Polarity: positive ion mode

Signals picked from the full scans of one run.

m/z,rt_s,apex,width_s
530.863,42,2.9e1,3
298.942,42,2.8e1,4
482.857,42,2.4e1,2
498.902,42,2.4e1,3
297.945,42,2.4e1,4
203.917,42,1.6e1,3
256.944,43,4.7e1,3
133.000,43,4.3e1,4
301.899,43,3.6e1,4
644.855,43,3.6e1,4
558.845,43,3.3e1,3
442.883,43,3.2e1,4
443.874,43,2.9e1,2
152.039,43,2.8e1,4
129.021,43,2.5e1,4
156.017,43,2.4e1,4
257.938,43,1.5e1,3
476.783,43,1.4e1,5
358.848,43,1.3e1,3
102.025,43,1.3e1,2
555.865,43,3.6e1,3
263.937,43,3.0e1,2
265.932,43,2.9e1,4
714.765,43,1.7e1,3
117.946,44,4.3e1,4
267.930,44,2.2e1,3
244.937,44,1.6e1,4
764.668,46,5.3e1,3
1402.371,46,4.2e1,3
1066.517,47,5.1e1,3
1065.522,47,4.7e1,2
1192.458,47,4.6e1,3
1488.333,47,4.7e1,3
1450.333,47,4.7e1,3
1438.353,47,4.6e1,3
1530.303,47,4.2e1,3
1602.276,47,4.1e1,3
990.540,48,5.3e1,2
1496.327,48,5.0e1,3
1466.317,48,4.3e1,2
1258.418,48,4.3e1,2
202.958,51,1.7e1,4
482.982,52,2.8e1,3
294.132,52,2.4e1,3
277.033,53,3.0e1,4
305.969,53,2.0e1,3
470.072,54,2.8e1,3
130.967,54,1.8e1,3
432.169,56,3.1e1,4
367.106,56,2.8e1,4
101.023,56,1.5e1,5
884.259,57,4.7e1,2
112.051,57,3.9e1,3
1125.309,57,3.7e1,3
115.039,57,3.6e1,4
941.797,57,3.3e1,2
385.084,57,3.1e1,3
204.086,57,2.8e1,5
133.058,57,3.8e1,10
184.073,57,1.5e1,5
217.132,58,4.0e1,2
354.101,58,2.8e1,3
306.002,58,2.7e1,4
859.123,59,4.8e1,3
499.118,59,3.7e1,4
775.144,59,3.4e1,5
537.070,59,1.5e1,3
553.060,59,2.5e1,3
435.023,59,1.8e1,2
614.058,59,1.2e1,3
912.021,59,1.0e1,3
278.973,60,1.8e1,4
460.203,60,4.7e1,5
861.085,60,1.4e1,3
495.016,61,4.3e1,5
105.113,61,1.4e1,3
210.946,62,1.6e1,5
394.984,63,1.8e1,5
264.022,64,2.0e1,7
286.915,65,1.2e1,4
205.956,65,4.1e1,5
231.966,65,2.5e1,7
393.989,65,2.4e1,6
189.039,65,1.6e1,8
277.032,66,5.2e1,9
261.058,66,2.7e1,7
113.963,67,1.8e1,9
189.960,67,1.2e1,3
101.024,67,1.1e1,7
148.064,67,3.5e1,9
531.072,67,2.4e1,4
333.964,67,2.2e1,7
159.949,67,1.5e1,4
495.023,68,1.8e1,4
206.958,68,1.2e1,4
361.993,69,2.2e1,3
363.000,70,3.1e1,5
128.957,70,2.5e1,3
147.080,70,2.7e1,10
383.079,71,2.3e1,5
275.996,72,2.3e1,11
114.969,72,1.6e1,5
143.962,72,1.1e1,4
117.938,73,1.3e1,7
113.968,73,3.1e1,7
130.968,73,2.3e1,8
514.122,73,2.0e1,4
127.042,73,1.0e1,7
113.965,74,2.5e1,5
259.961,74,1.6e1,3
277.106,75,4.1e1,5
382.077,75,1.7e1,3
128.069,75,1.2e1,3
152.058,76,3.3e1,3
128.952,76,2.9e1,17
157.016,76,2.0e1,4
145.969,77,2.1e1,6
101.025,77,1.8e1,6
543.070,77,1.6e1,4
308.093,78,4.4e1,2
146.092,78,4.4e1,2
130.047,78,1.8e1,4
115.041,79,1.8e1,11
364.068,79,3.6e1,3
161.093,80,3.4e1,3
124.041,80,2.8e1,4
158.963,80,3.8e1,13
130.966,80,2.4e1,5
143.962,82,1.5e1,5
257.945,82,1.4e1,5
260.971,82,9.6e0,5
247.044,82,2.5e1,6
111.031,82,1.3e1,3
113.022,83,2.5e1,5
347.965,83,9.1e0,5
117.937,84,1.1e1,7
143.032,84,2.5e1,4
365.108,84,1.6e1,4
152.059,84,1.2e1,3
151.065,84,1.1e1,4
158.965,85,4.4e1,5
123.055,85,1.9e1,2
143.960,85,1.8e1,4
202.955,85,9.1e0,5
104.055,86,3.1e1,4
277.036,86,1.8e1,8
231.006,86,1.6e1,3
127.036,86,9.1e0,4
465.971,86,2.3e1,4
209.026,86,1.2e1,3
443.960,88,2.8e1,3
452.984,89,2.8e1,5
123.008,89,2.7e1,3
244.987,89,1.7e1,3
431.031,89,1.5e1,2
673.177,89,3.2e1,3
130.016,89,1.2e1,4
147.029,90,4.3e1,5
175.026,90,3.7e1,3
189.124,90,3.5e1,4
683.923,90,3.1e1,3
874.938,90,2.8e1,3
148.061,90,2.3e1,6
187.106,90,2.1e1,4
322.588,90,1.4e1,4
230.992,90,5.3e1,3
391.985,90,3.5e1,3
261.058,90,3.4e1,10
263.957,90,3.3e1,2
287.978,90,3.3e1,5
436.986,90,2.2e1,3
344.932,90,1.0e1,5
126.060,90,9.1e0,3
201.958,91,3.8e1,5
229.155,91,3.1e1,4
348.077,91,2.6e1,3
143.958,91,2.1e1,7
104.106,91,1.3e1,5
346.128,92,1.2e1,5
381.092,94,1.3e1,4
256.133,94,2.1e1,4
337.085,94,1.5e1,3
153.037,94,1.1e1,4
153.044,95,1.0e1,5
229.160,95,1.3e1,4
128.953,96,3.5e1,13
211.967,97,1.9e1,3
104.104,97,9.1e0,6
228.965,98,5.1e1,6
143.961,98,1.6e1,6
213.967,98,9.1e0,4
121.066,98,1.1e1,3
193.932,99,1.0e1,6
322.580,99,1.3e1,5
305.971,100,1.0e1,4
121.064,101,1.3e1,4
182.082,101,1.4e1,4
322.084,102,5.2e1,8
158.963,102,5.2e1,13
111.028,104,1.3e1,7
135.943,104,1.2e1,8
128.951,105,2.9e1,3
148.057,105,1.1e1,3
143.960,106,2.4e1,12
139.013,106,1.4e1,5
118.944,106,9.4e0,7
145.937,107,2.3e1,5
190.073,107,1.1e1,4
148.064,107,1.3e1,2
107.954,107,9.1e0,5
130.051,108,3.3e1,15
117.935,109,1.4e1,8
330.061,109,4.9e1,5
643.170,109,2.0e1,12
688.111,110,1.1e1,3
128.955,110,3.5e1,8
102.128,110,1.4e1,3
130.969,112,3.7e1,23
229.158,112,3.6e1,3
205.042,112,1.4e1,2
261.055,113,2.4e1,4
119.051,113,5.0e1,2
355.074,113,3.6e1,5
152.058,114,3.7e1,3
113.964,114,4.5e1,15
189.957,114,3.9e1,3
241.153,114,2.5e1,7
328.148,115,1.7e1,3
221.095,115,1.4e1,4
114.971,115,1.2e1,4
142.051,115,1.0e1,3
170.047,116,3.4e1,2
141.958,117,4.3e1,7
169.016,117,1.7e1,5
115.967,117,1.2e1,7
186.965,118,1.4e1,4
219.135,120,2.5e1,3
311.127,120,1.8e1,2
143.963,121,1.1e1,11
111.986,121,9.3e0,5
370.168,123,1.5e1,2
307.074,124,1.5e1,4
117.940,124,1.0e1,4
145.936,126,1.3e1,6
326.185,126,1.6e1,3
115.964,127,1.9e1,5
111.018,127,1.8e1,8
153.020,127,1.6e1,5
139.025,129,1.0e1,2
186.960,129,2.5e1,5
112.960,130,1.4e1,13
568.135,132,5.2e1,4
186.961,133,2.5e1,4
111.987,134,1.1e1,3
117.937,134,1.0e1,3
114.971,135,1.5e1,10
275.115,135,3.1e1,3
115.968,136,1.1e1,3
112.962,138,1.1e1,5
111.022,139,2.3e1,15
189.127,140,3.2e1,3
159.968,141,1.0e1,7
117.936,141,1.3e1,3
215.142,143,1.3e1,6
271.081,143,1.3e1,4
171.993,144,1.1e1,5
217.158,144,3.5e1,3
115.967,144,1.2e1,5
318.166,145,2.0e1,3
128.956,146,5.0e1,5
186.960,146,3.6e1,15
117.940,146,1.0e1,6
141.961,147,5.3e1,22
322.092,147,1.1e1,4
114.971,149,1.2e1,4
143.957,149,1.0e1,4
117.934,150,1.0e1,12
115.965,151,1.4e1,10
149.060,153,3.9e1,5
103.056,153,3.2e1,3
186.958,153,2.7e1,5
114.969,155,1.2e1,4
452.175,155,1.0e1,5
186.962,155,3.0e1,5
137.063,155,2.6e1,4
379.163,155,2.3e1,2
169.980,155,1.1e1,3
137.061,156,2.9e1,4
145.933,156,1.5e1,5
111.988,156,1.3e1,14
434.168,156,2.4e1,5
311.125,157,3.1e1,4
159.967,157,1.0e1,4
111.020,158,2.3e1,21
295.131,158,1.8e1,2
112.958,159,1.2e1,6
308.100,159,9.8e0,3
370.003,159,4.2e1,3
217.103,159,1.9e1,3
274.179,159,1.0e1,3
141.960,160,4.2e1,3
155.035,160,1.7e1,2
159.971,160,1.0e1,4
355.111,160,1.6e1,4
281.155,161,5.2e1,3
114.972,161,1.5e1,8
123.047,161,1.0e1,3
110.016,161,9.8e0,4
145.934,162,1.6e1,3
308.091,163,1.5e1,4
117.938,163,1.0e1,4
139.023,163,1.3e1,5
112.016,163,9.4e0,22
159.966,164,1.0e1,4
171.030,165,1.6e1,4
145.939,166,1.3e1,5
158.081,166,1.1e1,6
117.941,167,1.1e1,5
516.228,168,1.5e1,6
114.976,168,9.4e0,6
112.961,169,1.4e1,3
141.961,170,3.8e1,15
111.022,170,2.6e1,9
117.935,170,1.1e1,6
100.511,171,9.1e0,6
233.155,171,4.7e1,3
156.969,172,1.1e1,6
186.960,173,3.1e1,16
111.983,173,1.4e1,4
111.020,175,2.1e1,3
476.174,176,1.3e1,2
115.965,176,1.2e1,9
156.974,178,1.3e1,6
112.016,179,1.2e1,8
111.024,179,2.8e1,5
115.969,180,1.0e1,3
159.967,181,1.1e1,4
110.018,184,9.1e0,21
186.958,186,3.8e1,12
171.993,186,1.1e1,16
112.018,186,1.0e1,9
115.965,187,1.8e1,6
229.155,188,4.1e1,4
265.158,188,1.6e1,4
158.005,188,1.6e1,2
111.020,189,3.4e1,26
156.974,189,1.0e1,6
141.962,190,4.6e1,30
145.932,191,1.2e1,6
146.061,192,2.6e1,3
130.068,192,1.7e1,4
261.138,192,1.0e1,3
192.065,192,2.5e1,3
159.093,192,1.9e1,3
307.172,193,4.4e1,4
406.140,193,3.2e1,2
353.092,194,2.4e1,3
158.083,194,1.5e1,4
159.971,194,1.1e1,3
139.024,196,1.3e1,3
114.973,196,1.0e1,7
111.022,196,3.3e1,4
743.237,197,1.0e1,4
186.962,197,4.2e1,10
338.085,198,2.8e1,4
359.225,199,2.4e1,3
112.960,199,1.3e1,14
154.994,199,1.0e1,6
115.964,200,1.5e1,6
209.156,201,1.2e1,2
232.178,201,1.2e1,3
114.970,201,1.3e1,5
190.053,203,1.7e1,5
524.751,203,1.3e1,4
551.921,204,1.0e1,3
111.985,205,1.9e1,11
117.934,205,1.1e1,6
156.973,206,1.0e1,9
147.047,207,2.3e1,4
110.019,209,1.5e1,10
115.967,209,1.3e1,8
374.239,210,1.1e1,4
112.015,212,1.4e1,5
347.131,213,5.1e1,3
145.934,213,1.7e1,6
438.188,214,3.7e1,5
110.019,214,1.1e1,4
377.191,216,1.3e1,3
680.067,216,3.2e1,4
597.150,216,2.4e1,3
1217.217,216,1.5e1,2
600.117,216,1.3e1,3
436.180,218,5.0e1,10
159.968,218,9.9e0,2
186.956,220,3.7e1,9
100.509,220,1.0e1,9
139.984,220,1.1e1,3
141.962,221,4.5e1,16
293.121,221,2.9e1,3
452.171,221,2.6e1,3
